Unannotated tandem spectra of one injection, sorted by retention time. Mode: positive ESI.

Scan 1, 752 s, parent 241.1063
112.1174 50
116.9636 42
141.0520 40
148.1113 37
155.0777 36
158.0901 47
184.1024 76
195.0853 62
197.1002 40
198.1069 66
198.1344 40
209.1005 100
211.1205 39
213.1350 59
214.1685 47
217.1779 36
224.1272 75
239.1476 60

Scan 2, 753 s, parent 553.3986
104.0980 10
113.1243 13
123.1100 12
129.9828 12
141.0800 12
263.1989 22
265.2698 13
270.2835 11
299.0589 11
313.1770 100
314.1815 32
315.1691 12
315.1938 12
355.0764 13
515.4153 11
518.8130 12
550.6248 43
551.6265 14

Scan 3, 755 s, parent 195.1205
89.8759 62
106.0538 54
108.0775 56
117.0363 51
118.0523 53
121.0216 68
121.0807 64
122.0833 67
127.0595 57
135.0949 69
150.1203 100
151.1260 79
152.0986 39
153.0644 54
171.0400 43
178.0542 44
180.0546 35
181.0866 88

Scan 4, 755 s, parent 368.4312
124.9912 27
129.1605 58
129.9781 58
134.0056 44
234.2111 49
265.2598 73
283.2671 65
314.7980 58
321.1269 60
323.3448 35
324.3222 100
338.1169 58
353.2039 55
365.9969 22

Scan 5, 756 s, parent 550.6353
137.1005 19
144.0662 25
149.0519 23
200.1640 20
225.2407 19
236.2284 21
264.2617 38
266.2721 22
283.2809 24
313.1784 94
313.2718 21
314.1941 22
317.2069 19
359.2349 24
393.2677 24
428.3872 19
473.2087 22
550.6284 100

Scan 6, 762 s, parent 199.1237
87.0950 46
152.0523 35
156.0656 46
156.0851 34
157.0684 39
158.0899 61
168.0611 33
169.0699 100
169.8015 33
170.0634 37
171.0976 56
172.1010 53
181.0870 34
182.0885 34
183.0882 64
183.1168 38
186.1141 70
197.1049 39

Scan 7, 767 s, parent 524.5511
163.1047 21
256.2565 47
268.2961 100
269.2996 39
270.3033 22
283.2576 20
286.3116 23
287.3136 28
385.2330 24
457.9483 20
488.3151 21
506.5311 42
506.6008 24
507.5432 46
508.5551 22
521.2633 31
521.4746 20
522.5955 55

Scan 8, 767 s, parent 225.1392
77.9687 39
100.0597 43
106.0560 34
114.9473 34
133.0954 37
138.9941 46
157.0758 35
158.0932 47
170.0790 35
182.0897 41
196.1051 81
197.1076 50
198.1178 35
207.0997 39
209.1106 100
210.1120 65
211.1097 35
212.1187 39

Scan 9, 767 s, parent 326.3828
109.0976 38
122.0899 41
122.1470 11
137.0561 46
146.1103 28
174.0139 41
186.2143 100
207.8646 41
210.1196 35
210.8758 33
217.9021 31
249.1830 49
252.1029 40
271.0950 38
282.3036 28
324.1682 37
324.2327 35
324.2614 31

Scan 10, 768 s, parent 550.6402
106.9861 21
111.0640 28
119.0771 22
147.0835 23
149.0591 20
185.1114 21
205.1057 22
223.0600 22
263.1901 19
267.2824 22
312.1667 21
313.1783 100
314.1769 36
355.0648 25
465.1882 28
465.4286 22
481.2661 20
481.4363 22

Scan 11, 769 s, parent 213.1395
100.0121 27
120.0717 24
129.0705 28
132.0760 29
142.0010 29
157.0860 26
169.0710 47
170.0661 24
170.0904 26
182.0909 24
183.0887 47
184.0905 39
186.0860 37
195.0903 26
196.0932 100
197.0992 41
197.1235 32
198.1241 44

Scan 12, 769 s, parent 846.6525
122.0924 95
155.1420 84
161.0784 91
226.9582 70
274.1771 92
282.2642 66
323.2777 87
342.2313 98
347.2737 84
363.7405 100
367.2071 83
371.1028 70
375.2823 91
497.3254 81
638.3647 67
807.9829 70
826.8616 95
844.6772 75

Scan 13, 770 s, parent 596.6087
121.0899 25
133.0794 31
157.0986 35
177.1041 27
215.1217 21
283.2514 27
283.8444 24
285.0121 26
311.2930 44
311.3040 66
312.3189 100
313.3210 46
313.3535 23
330.3309 24
342.1985 22
355.2310 38
395.1489 29
468.2458 42

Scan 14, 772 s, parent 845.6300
122.0944 28
178.1511 26
234.1566 30
242.1515 36
280.0932 27
290.1396 27
298.0948 25
319.8558 30
331.2492 26
346.2543 26
362.3223 26
441.1515 28
454.2769 25
471.3841 27
695.2954 25
828.4458 29
843.5850 55
845.6218 100

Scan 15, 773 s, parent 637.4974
104.9951 6
133.0784 8
179.1135 5
186.0844 5
222.7867 5
224.1459 5
263.1944 12
284.2726 5
287.3198 5
311.2920 7
313.1771 100
314.1823 22
331.1221 6
347.2891 14
348.2819 6
397.2747 80
398.2765 22
399.2682 8

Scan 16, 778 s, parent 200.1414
73.0995 29
115.0429 31
128.9213 22
130.0559 26
140.0423 29
158.0825 24
160.0724 23
161.0986 23
168.0836 38
169.0723 48
170.0739 24
172.0894 25
174.1036 26
183.0891 24
184.0941 72
185.1111 100
188.1342 23
198.1221 23

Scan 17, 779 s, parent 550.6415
117.0859 25
133.8975 24
135.9590 22
161.1134 24
199.9640 19
263.1979 20
264.2596 20
267.2728 24
271.0231 18
298.3367 21
313.1775 100
314.1808 17
356.0779 29
389.2455 17
488.1606 19
547.4335 22
547.5312 24
548.3910 18

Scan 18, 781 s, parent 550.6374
51.9255 24
117.9575 30
133.9691 28
144.0687 25
194.1164 28
263.1935 18
285.7174 25
309.1236 20
313.1814 100
314.1848 21
316.2299 18
339.0695 21
384.1834 18
451.3308 22
482.2583 20
530.0807 18
548.4216 24
548.8737 18

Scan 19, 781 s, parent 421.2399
120.9540 36
149.0132 44
149.0496 52
151.0041 51
164.9879 40
171.1340 49
179.0313 56
205.0862 25
221.0520 100
241.1775 52
250.1581 52
278.1013 56
306.0704 45
321.1419 39
329.1996 22
349.3230 23
419.2255 46
419.2622 36

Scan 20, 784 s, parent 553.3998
119.0815 24
133.0838 25
147.1102 34
175.0103 22
178.1086 19
312.7122 24
313.1772 100
314.1790 19
315.1778 28
429.9782 19
466.1633 23
499.4655 21
516.7849 23
532.3317 24
550.3284 31
550.5384 19
550.6243 50
551.6290 62

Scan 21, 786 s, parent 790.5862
175.1286 4
184.0673 100
185.0724 15
361.2750 6
464.3606 5
603.5327 17
604.5346 11
605.5486 8
606.5478 8
607.5379 6
637.4692 9
651.5321 5
725.5565 6
731.4926 16
732.4950 8
736.5408 5
748.5055 5
788.5859 9

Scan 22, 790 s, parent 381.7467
179.9697 15
198.9653 13
240.0907 22
264.2596 18
265.9668 13
311.1854 20
313.6837 13
329.1965 17
330.8761 14
343.1917 100
344.1927 20
361.1995 46
361.7466 15
362.2035 18
362.2614 13
373.2608 13
376.2765 21
379.7268 13

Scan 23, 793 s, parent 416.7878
109.0955 26
111.1080 36
121.0916 33
210.8728 26
213.9717 32
258.0382 42
265.1625 28
300.9158 27
319.1938 35
339.2175 26
342.1714 28
343.1905 100
344.1948 36
361.2002 70
362.2095 69
369.2042 33
386.8388 29
389.7791 25

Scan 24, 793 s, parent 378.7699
104.1080 21
162.9410 33
238.1308 22
240.0258 22
248.1601 24
293.1747 44
311.1834 70
312.1840 34
331.2053 23
339.2152 25
343.1883 83
344.1927 34
361.2047 100
362.2570 81
362.7561 26
370.2531 27
371.2613 33
373.2682 23

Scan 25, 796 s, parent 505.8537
261.1512 75
326.1093 76
334.0832 78
337.0645 86
340.0516 85
361.6674 82
365.1491 79
371.7749 85
380.2729 78
395.3219 88
408.7852 76
409.6988 100
426.6841 78
450.1630 83
455.4905 93
472.3002 82
484.7119 76
495.0246 90

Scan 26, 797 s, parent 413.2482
136.9207 27
184.0614 25
189.1041 25
303.1259 48
333.3167 28
337.2007 25
344.2066 27
344.9711 26
345.2026 39
345.2275 31
356.2210 27
361.2083 28
363.2379 26
364.1350 33
371.2596 100
371.7644 53
376.7596 33
380.2670 40

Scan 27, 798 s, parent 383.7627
256.1439 36
264.1242 39
281.1721 29
312.0443 38
342.3230 34
343.1873 100
348.3420 37
350.8716 30
353.6797 30
361.2100 30
363.7744 30
364.7465 34
368.7968 31
372.2281 31
372.2845 48
376.2732 30
378.2904 30
379.2740 29

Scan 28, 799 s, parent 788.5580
104.0981 25
105.8778 28
138.0457 26
184.0691 100
185.0694 45
232.0819 25
252.1316 26
283.9879 26
473.7412 29
500.9830 29
520.2779 26
533.2733 29
603.5320 63
605.5488 38
674.4283 32
720.3307 39
743.4797 26
753.5603 28

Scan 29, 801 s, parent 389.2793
149.0166 32
198.0862 24
239.1360 22
258.0384 24
260.1424 27
264.2600 39
269.1351 24
275.2449 22
292.1389 23
362.2569 69
362.3911 24
362.7611 28
371.2597 100
371.7629 40
372.2637 25
379.8315 23
380.2651 32
380.7706 37

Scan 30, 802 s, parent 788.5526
168.0590 27
184.0664 100
186.0927 24
219.0726 25
282.2769 22
338.1756 23
482.2574 24
489.9644 26
506.7971 30
520.1776 24
521.5067 25
553.1926 30
602.5180 23
603.5339 66
605.5439 29
687.5836 23
697.5787 25
785.6523 23

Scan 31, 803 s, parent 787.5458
96.1284 29
184.0662 100
230.1006 22
263.2353 27
264.2631 28
265.2599 23
348.2486 25
517.1055 25
522.5169 19
601.5115 56
603.5342 69
605.5433 49
650.7836 19
652.2614 22
664.4003 23
689.8704 25
732.5139 21
760.5498 22

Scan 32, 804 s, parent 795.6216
184.0678 100
197.0321 24
234.1414 21
265.0949 28
380.3554 22
394.2191 24
406.1708 25
456.7907 29
476.8337 28
566.3918 26
607.5591 26
609.6647 22
612.2415 32
641.8420 25
652.3790 22
655.5588 29
706.3875 23
725.6748 22

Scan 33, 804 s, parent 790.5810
102.9603 18
184.0694 100
201.1193 26
207.0996 18
256.0800 21
309.1268 17
379.9171 21
389.0887 19
420.0484 19
482.3321 25
595.0457 21
604.5480 20
605.5571 60
659.8396 20
731.4692 19
745.5316 24
746.6782 21
761.7966 21

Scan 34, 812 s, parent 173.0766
91.0457 88
101.9394 38
113.9512 44
120.0193 60
120.8731 39
120.9453 100
133.1528 12
134.1580 31
138.9566 45
145.0687 46
155.0577 60
156.9737 44
158.0924 52
160.0900 43

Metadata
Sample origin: Homo sapiens
Acquired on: maXis
Extract: ethyl acetate then methanol
Material: sputum
Clinical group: cystic fibrosis
Dataset: Old Sputum Longitudinal
